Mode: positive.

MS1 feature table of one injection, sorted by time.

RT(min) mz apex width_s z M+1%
15.26 634.577 3.4e1 8 - -
15.26 799.476 2.2e1 4 - -
15.26 535.467 2.1e1 10 - -
15.26 224.982 1.3e1 4 - -
15.27 101.512 4.3e1 3 - -
15.27 578.532 4.3e1 8 - -
15.27 606.553 3.6e1 11 - -
15.27 520.455 2.8e1 4 - -
15.27 480.416 2.5e1 4 - -
15.27 625.601 2.0e1 4 - -
15.27 563.500 1.9e1 5 - -
15.27 530.430 1.5e1 5 - -
15.28 313.900 3.7e1 5 - -
15.29 646.588 3.0e1 3 - -
15.29 379.260 2.8e1 4 - -
15.29 519.426 1.6e1 5 - -
15.29 224.982 1.3e1 4 - -
15.30 592.235 7.2e1 4 - -
15.30 594.563 5.0e1 3 - -
15.30 554.530 4.3e1 11 - -
15.30 591.219 3.7e1 7 - -
15.30 453.760 3.7e1 10 - -
15.30 313.892 3.7e1 3 - -
15.30 577.519 2.3e1 6 - -
15.30 492.432 2.1e1 5 - -
15.30 635.591 1.7e1 7 - -
15.31 559.105 5.2e1 4 - -
15.31 145.956 5.1e1 7 - -
15.31 548.486 5.0e1 18 - -
15.31 590.523 4.0e1 5 - -
15.31 546.466 3.6e1 6 - -
15.31 265.243 3.4e1 3 - -
15.31 565.512 2.9e1 5 - -
15.31 625.218 2.6e1 4 - -
15.31 560.092 2.6e1 3 - -
15.31 146.980 2.5e1 7 - -
15.31 616.219 2.4e1 4 - -
15.31 621.590 2.2e1 6 - -
15.31 619.560 1.9e1 7 - -
15.31 678.641 1.7e1 4 - -
15.31 524.490 5.2e1 9 - -
15.31 510.467 4.8e1 18 - -
15.31 632.571 4.2e1 5 - -
15.31 618.548 3.5e1 8 - -
15.31 465.239 2.0e1 4 - -
15.31 642.563 2.0e1 6 - -
15.31 603.513 1.7e1 4 - -
15.31 614.520 1.7e1 4 - -
15.32 186.978 7.6e1 9 - -
15.32 560.486 3.1e1 3 - -
15.32 715.148 2.6e1 5 - -
15.32 470.445 2.3e1 4 - -
15.32 518.435 2.3e1 4 - -
15.32 117.963 2.3e1 8 - -
15.32 527.514 1.8e1 5 - -
15.32 454.415 1.3e1 4 - -
15.33 427.277 5.7e1 5 - -
15.33 508.458 3.7e1 5 - -
15.33 138.984 3.6e1 7 - -
15.33 100.963 2.6e1 7 - -
15.33 422.324 2.2e1 9 - -
15.33 871.424 1.6e1 4 - -
15.34 610.584 3.8e1 12 - -
15.34 284.907 3.4e1 14 - -
15.34 602.515 2.4e1 5 - -
15.34 137.970 2.1e1 11 - -
15.34 128.957 1.6e1 9 - -
15.35 427.285 6.8e1 8 - -
15.35 828.486 3.2e1 4 - -
15.35 544.459 2.2e1 4 - -
15.35 530.442 2.1e1 5 - -
15.35 600.393 1.8e1 3 - -
15.35 436.341 1.6e1 3 - -
15.35 354.921 1.3e1 6 - -
15.36 620.561 3.9e1 5 - -
15.36 593.542 2.5e1 6 - -
15.36 656.569 1.6e1 2 - -
15.37 141.989 6.2e1 4 - -
15.37 142.991 5.0e1 10 - -
15.37 618.542 2.7e1 5 - -
15.37 556.547 2.6e1 5 - -
15.37 628.546 2.5e1 8 - -
15.37 586.486 2.3e1 6 - -
15.37 484.467 1.8e1 5 - -
15.37 538.503 6.2e1 4 - -
15.37 590.534 5.4e1 3 - -
15.37 522.469 4.7e1 24 - -
15.37 507.241 4.3e1 8 - -
15.37 648.597 3.5e1 13 - -
15.37 518.444 2.0e1 4 - -
15.37 110.528 1.9e1 5 - -
15.37 625.610 1.7e1 5 - -
15.38 578.525 6.0e1 16 - -
15.38 243.880 5.8e1 4 - -
15.38 576.509 4.9e1 10 - -
15.38 494.445 3.4e1 11 3 81
15.38 636.597 3.3e1 9 - -
15.38 532.447 2.6e1 4 - -
15.38 786.426 1.6e1 5 - -
15.38 495.457 1.4e1 4 - -
15.39 540.511 4.8e1 4 - -
15.39 602.526 3.7e1 7 - -
15.39 241.879 3.4e1 6 - -
15.39 482.435 3.0e1 5 - -
15.39 551.499 3.0e1 6 - -
15.39 660.606 2.7e1 6 - -
15.39 674.606 2.4e1 4 - -
15.39 644.563 2.2e1 6 - -
15.39 635.583 1.7e1 4 - -
15.39 125.980 1.3e1 6 - -
15.40 554.535 5.2e1 8 - -
15.40 505.218 4.2e1 4 - -
15.40 647.576 1.6e1 4 - -
15.41 100.017 6.7e1 45 - -
15.41 564.514 6.0e1 13 - -
15.41 101.513 4.2e1 21 - -
15.41 622.587 3.9e1 8 1 64
15.41 496.460 3.8e1 15 - -
15.41 520.457 3.7e1 3 - -
15.41 163.992 2.3e1 11 - -
15.41 600.504 2.2e1 9 - -
15.42 606.559 4.7e1 10 - -
15.42 632.574 3.8e1 6 - -
15.42 537.487 3.6e1 13 - -
15.42 565.508 3.1e1 4 - -
15.42 634.587 3.0e1 6 - -
15.42 563.504 2.5e1 5 - -
15.42 317.272 2.5e1 2 - -
15.42 605.540 1.9e1 5 - -
15.42 124.975 1.4e1 3 - -
15.42 673.592 1.3e1 4 - -
15.42 539.503 3.6e1 6 - -
15.42 110.524 1.5e1 11 - -
15.42 103.965 1.4e1 9 - -
15.43 608.558 4.7e1 6 - -
15.43 341.914 2.7e1 4 - -
15.43 480.407 1.8e1 7 - -
15.43 465.255 1.6e1 4 - -
15.44 536.485 6.2e1 28 - -
15.44 526.503 4.5e1 6 - -
15.44 733.393 3.3e1 5 - -
15.44 572.476 2.8e1 14 - -
15.44 525.497 2.6e1 5 - -
15.44 156.992 1.9e1 12 - -
15.45 566.531 6.7e1 11 - -
15.45 383.260 5.7e1 10 - -
15.45 614.528 3.1e1 7 - -
15.45 638.599 2.7e1 8 - -
15.45 577.523 2.6e1 11 - -
15.45 544.456 2.0e1 6 - -
15.45 672.586 2.0e1 5 - -
15.46 505.214 3.1e1 7 - -
15.46 654.562 2.0e1 8 - -
15.46 635.594 1.6e1 3 - -
15.47 582.556 3.8e1 5 - -
15.47 532.464 3.0e1 6 - -
15.47 100.960 2.8e1 6 - -
15.47 183.963 2.0e1 3 - -
15.47 559.348 1.9e1 5 - -
15.47 468.425 1.7e1 7 - -
15.47 629.539 1.3e1 6 - -
15.48 608.581 4.4e1 7 - -
15.48 520.448 3.2e1 3 - -
15.48 715.145 3.2e1 8 - -
15.48 593.541 2.9e1 2 - -
15.48 647.594 2.0e1 3 - -
15.48 304.881 1.5e1 6 - -
15.48 224.992 1.4e1 8 - -
15.48 313.270 1.3e1 5 - -
15.48 562.501 6.2e1 19 - -
15.48 241.885 4.1e1 5 - -
15.48 142.989 3.9e1 6 - -
15.48 730.371 3.3e1 4 - -
15.48 579.539 3.1e1 7 - -
15.48 561.496 2.1e1 7 - -
15.48 509.455 2.0e1 4 - -
15.48 113.526 1.4e1 3 - -
15.48 466.356 1.2e1 5 - -
15.49 145.958 5.3e1 14 - -
15.49 546.470 4.0e1 7 - -
15.49 154.975 2.6e1 6 - -
15.49 528.502 2.3e1 4 - -
15.49 649.610 2.1e1 10 - -
15.50 534.465 4.8e1 5 - -
15.50 658.570 2.9e1 4 - -
15.50 114.019 2.2e1 11 - -
15.51 423.291 7.0e1 4 - -
15.51 453.761 3.0e1 6 - -
15.51 146.981 2.9e1 6 - -
15.51 495.445 1.8e1 7 - -
15.51 652.625 1.6e1 4 - -
15.52 602.524 4.4e1 6 - -
15.52 632.578 3.7e1 6 - -
15.52 142.994 3.6e1 7 - -
15.52 598.464 2.9e1 4 - -
15.52 163.999 1.6e1 3 - -
15.53 113.021 6.5e1 19 - -
15.53 334.300 6.3e1 6 - -
15.53 512.488 4.2e1 17 - -
15.53 624.601 3.8e1 7 - -
15.53 644.560 3.2e1 8 - -
15.53 532.454 3.2e1 7 - -
15.53 284.897 2.7e1 7 - -
15.53 583.557 1.7e1 7 - -
15.53 241.881 3.6e1 8 - -
15.53 630.555 3.2e1 4 - -
15.53 631.548 1.7e1 10 - -
15.53 478.410 1.6e1 7 - -
15.53 117.966 1.6e1 8 - -
15.54 526.506 4.6e1 11 - -
15.54 674.610 2.7e1 5 - -
15.54 549.493 2.6e1 7 - -
15.54 569.550 2.2e1 4 - -
15.54 302.893 1.5e1 4 - -
15.55 524.492 5.6e1 5 1 41
15.55 606.552 5.3e1 8 - -
15.55 591.539 3.2e1 3 - -
15.55 553.522 3.1e1 6 - -
15.55 593.548 2.5e1 3 - -
15.55 672.601 2.2e1 6 - -
15.55 137.967 1.6e1 3 - -
15.56 498.471 3.0e1 4 - -
15.56 484.463 2.9e1 5 - -
15.57 510.476 4.6e1 9 - -
15.57 660.593 3.8e1 11 - -
15.57 595.558 3.5e1 6 - -
15.57 245.874 2.6e1 7 - -
15.57 146.986 2.6e1 10 - -
15.57 586.499 2.6e1 6 - -
15.57 507.248 2.6e1 6 - -
15.57 589.529 2.5e1 6 - -
15.57 555.539 2.4e1 5 - -
15.58 588.512 6.0e1 17 - -
15.58 520.450 4.0e1 4 - -
15.58 565.512 3.0e1 9 - -
15.58 619.560 2.7e1 13 - -
15.58 570.569 2.7e1 4 - -
15.59 186.980 6.2e1 11 - -
15.59 574.498 4.4e1 33 - -
15.59 496.269 3.6e1 2 - -
15.59 496.459 3.5e1 2 - -
15.59 163.993 2.0e1 4 - -
15.59 599.372 7.3e1 6 - -
15.59 536.483 6.2e1 15 - -
15.59 582.556 4.4e1 4 - -
15.59 648.613 4.1e1 7 - -
15.59 610.587 3.8e1 10 - -
15.59 158.969 3.7e1 5 - -
15.59 563.510 2.6e1 8 - -
15.59 927.156 1.9e1 4 - -
15.59 587.495 1.6e1 4 - -
15.59 533.462 1.5e1 6 - -
15.59 455.243 1.4e1 4 - -
15.60 554.540 6.0e1 4 - -
15.60 145.960 4.9e1 8 - -
15.60 115.971 4.4e1 10 - -
15.60 534.477 4.2e1 4 - -
15.60 622.594 3.8e1 4 - -
15.60 633.380 3.5e1 3 - -
15.60 579.522 3.4e1 4 - -
15.60 406.315 3.4e1 2 - -
15.60 607.565 2.6e1 3 - -
15.60 521.457 1.9e1 7 - -
15.60 626.633 1.4e1 5 - -
15.60 339.324 1.2e1 5 - -
15.61 648.591 5.0e1 8 - -
15.61 383.251 3.7e1 5 - -
15.61 167.987 1.5e1 13 - -
15.62 616.546 4.2e1 6 - -
15.62 579.537 3.2e1 4 - -
15.62 103.961 1.9e1 13 - -
15.62 702.624 1.8e1 6 - -
15.62 500.487 1.6e1 6 - -
15.62 306.885 1.5e1 5 - -
15.62 783.516 1.4e1 5 - -
15.62 110.523 1.3e1 18 - -
15.63 566.536 6.9e1 4 - -
15.63 938.526 3.4e1 5 - -
15.63 658.584 3.3e1 3 - -
15.63 670.585 1.9e1 5 - -
15.63 468.422 1.7e1 5 - -
15.63 716.144 1.3e1 4 - -
15.64 578.521 7.7e1 4 - -
15.64 626.516 2.1e1 3 - -
15.64 523.467 1.7e1 6 - -
15.64 102.132 1.5e1 12 - -
15.64 486.469 1.5e1 7 - -
15.64 732.647 1.4e1 6 - -
15.64 452.401 1.3e1 7 - -
15.64 128.956 1.3e1 4 - -
15.64 524.483 6.4e1 20 - -
15.64 646.582 3.8e1 11 - -
15.64 593.539 3.5e1 4 - -
15.64 551.507 3.3e1 3 - -
15.64 581.546 3.0e1 7 - -
15.64 628.531 2.5e1 7 1 64
15.64 633.562 2.0e1 4 - -
15.65 596.574 4.2e1 12 - -
15.65 498.474 3.5e1 7 - -
15.65 609.584 3.3e1 8 - -
15.65 555.542 2.6e1 7 - -
15.65 605.554 2.1e1 8 - -
15.66 576.511 6.0e1 7 - -
15.66 560.484 4.5e1 18 - -
15.66 603.530 2.7e1 12 - -
15.66 642.571 2.3e1 5 - -
15.66 490.413 1.2e1 7 - -
15.67 580.542 6.6e1 2 - -
15.67 406.310 4.9e1 4 - -
15.67 567.531 3.4e1 11 - -
15.67 313.894 2.5e1 6 - -
15.67 686.616 2.4e1 3 - -
15.67 640.538 1.9e1 4 - -
15.67 663.615 1.7e1 5 - -
15.68 338.331 4.4e1 7 - -
15.68 630.554 3.9e1 4 - -
15.68 158.963 3.3e1 6 - -
15.68 539.510 3.2e1 5 - -
15.68 637.616 2.8e1 6 - -
15.68 674.617 2.4e1 5 - -
15.68 541.515 2.3e1 5 - -
15.68 163.988 1.8e1 7 - -
15.68 182.194 1.7e1 9 - -
15.68 125.973 1.5e1 6 - -
15.68 384.341 1.3e1 5 - -
15.69 937.508 5.4e1 13 - -
15.69 572.360 4.6e1 5 - -
15.69 575.491 2.8e1 4 - -
15.69 241.879 2.8e1 5 - -
15.69 482.453 2.2e1 4 - -
15.69 583.556 2.0e1 6 - -
15.69 354.918 1.4e1 4 - -
15.69 156.993 1.3e1 4 - -
15.69 632.561 4.5e1 5 - -
15.69 508.459 4.3e1 11 - -
15.69 636.597 4.2e1 6 - -
15.69 526.500 4.2e1 4 - -
15.69 660.592 3.2e1 5 - -
15.69 138.979 3.2e1 6 - -
15.69 623.590 2.7e1 4 - -
15.69 678.641 2.5e1 7 - -
15.69 140.961 2.1e1 5 - -
15.69 651.620 1.8e1 3 - -
15.70 538.504 6.5e1 7 - -
15.70 602.527 4.7e1 5 - -
15.70 365.252 3.6e1 4 - -
15.70 165.988 3.3e1 4 - -
15.70 568.394 2.9e1 4 - -
15.70 686.601 2.8e1 3 - -
15.70 284.907 2.8e1 9 - -
15.70 597.579 2.5e1 3 - -
15.70 927.147 2.2e1 5 - -
15.70 245.879 2.2e1 6 - -
15.70 468.432 1.7e1 6 - -
15.71 586.504 3.4e1 6 - -
15.71 551.500 3.1e1 6 - -
15.71 628.543 3.0e1 5 - -
15.71 600.517 3.0e1 3 - -
15.71 645.584 2.4e1 10 - -
15.71 782.506 2.0e1 9 - -
15.71 692.647 1.5e1 4 - -
15.72 524.487 6.1e1 9 - -
15.72 605.547 3.7e1 4 - -
15.72 546.482 3.4e1 4 - -
15.72 572.488 2.7e1 7 - -
15.72 101.514 2.2e1 8 - -
15.73 608.571 5.4e1 10 - -
15.73 602.535 4.4e1 9 - -
15.73 510.464 4.4e1 4 - -
15.73 644.569 3.5e1 10 - -
15.73 506.441 2.9e1 15 - -
15.73 128.956 1.6e1 2 - -
15.74 548.490 5.2e1 16 - -
15.74 622.592 5.0e1 4 - -
15.74 650.615 3.9e1 10 - -
15.74 115.969 3.3e1 8 - -
15.74 672.588 2.7e1 8 - -
15.75 482.435 3.2e1 4 - -
15.75 664.634 2.5e1 5 - -
15.75 223.986 4.7e1 16 - -
15.75 586.492 3.0e1 5 - -
15.75 676.628 2.8e1 3 - -
15.75 569.540 2.2e1 4 - -
15.75 673.591 1.9e1 7 - -
15.76 101.075 7.5e1 5 - -
15.76 554.524 6.8e1 9 - -
15.76 563.508 3.4e1 7 - -
15.76 633.581 2.9e1 6 - -
15.76 637.598 2.6e1 7 - -
15.76 530.437 2.1e1 13 - -
15.76 686.621 1.9e1 5 - -
15.76 584.587 1.6e1 5 - -
15.76 497.460 1.6e1 7 - -
15.77 580.541 7.3e1 4 1 53
15.77 568.543 5.9e1 21 - -
15.77 975.498 5.0e1 4 1 67
15.77 662.611 4.6e1 15 - -
15.77 607.562 4.2e1 14 - -
15.77 512.486 3.9e1 8 - -
15.77 591.525 3.7e1 9 - -
